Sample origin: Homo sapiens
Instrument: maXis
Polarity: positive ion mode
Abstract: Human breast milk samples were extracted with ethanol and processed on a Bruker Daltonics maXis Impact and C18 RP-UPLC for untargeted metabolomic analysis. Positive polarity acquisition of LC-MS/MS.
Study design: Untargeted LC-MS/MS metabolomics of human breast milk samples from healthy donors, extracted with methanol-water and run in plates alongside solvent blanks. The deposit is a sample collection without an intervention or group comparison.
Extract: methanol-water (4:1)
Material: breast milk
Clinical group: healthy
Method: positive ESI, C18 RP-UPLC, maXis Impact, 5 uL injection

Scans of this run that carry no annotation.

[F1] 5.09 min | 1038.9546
226.119 100
183.149 54
211.142 42
198.123 40
436.251 30
453.240 29
268.166 26
226.152 23
136.077 22
120.081 21

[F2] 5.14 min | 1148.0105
226.119 100
183.148 51
211.143 49
203.122 46
1143.644 39
470.246 32
323.173 31
436.259 28
155.119 25
624.365 24

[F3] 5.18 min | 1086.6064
226.118 100
183.150 48
268.129 48
211.144 46
286.139 34
399.224 33
436.254 31
381.212 30
323.171 29
354.176 24

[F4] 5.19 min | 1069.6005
226.118 100
183.149 56
211.145 47
436.253 38
598.303 27
470.237 25
323.172 24
511.285 24
354.178 22
697.371 22

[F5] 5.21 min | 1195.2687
226.117 100
268.128 71
399.222 53
286.138 53
381.212 50
183.149 50
436.256 40
323.170 37
511.287 35
598.302 31

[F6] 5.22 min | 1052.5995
226.119 100
183.149 61
211.145 48
436.256 48
323.173 35
203.122 33
354.173 30
327.166 29
624.363 25
169.133 23

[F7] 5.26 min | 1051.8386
226.119 100
436.258 41
323.176 40
211.145 31
410.241 23
183.149 20
470.241 19
367.227 17
511.289 17
339.205 16

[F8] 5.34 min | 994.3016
226.119 100
183.148 28
354.182 24
367.236 23
436.260 20
325.181 20
226.157 20
324.223 18
233.129 16
453.245 15

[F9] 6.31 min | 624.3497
622.028 100
540.005 14
477.989 5
393.972 4
455.989 4
558.016 4
475.993 3
415.970 3
541.001 2

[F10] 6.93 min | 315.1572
275.153 100
293.162 37
257.140 27
149.060 25
105.034 14
271.099 13
239.130 11
277.163 10
153.959 9
276.157 9

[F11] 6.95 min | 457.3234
275.153 100
293.164 43
257.146 23
276.156 17
239.131 11
311.174 9
240.137 6
278.185 5
277.063 5
258.147 4

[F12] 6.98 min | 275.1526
275.154 100
239.133 26
257.143 14
181.038 9
202.959 6
142.081 5
223.159 5
176.938 5
203.104 4
146.997 4
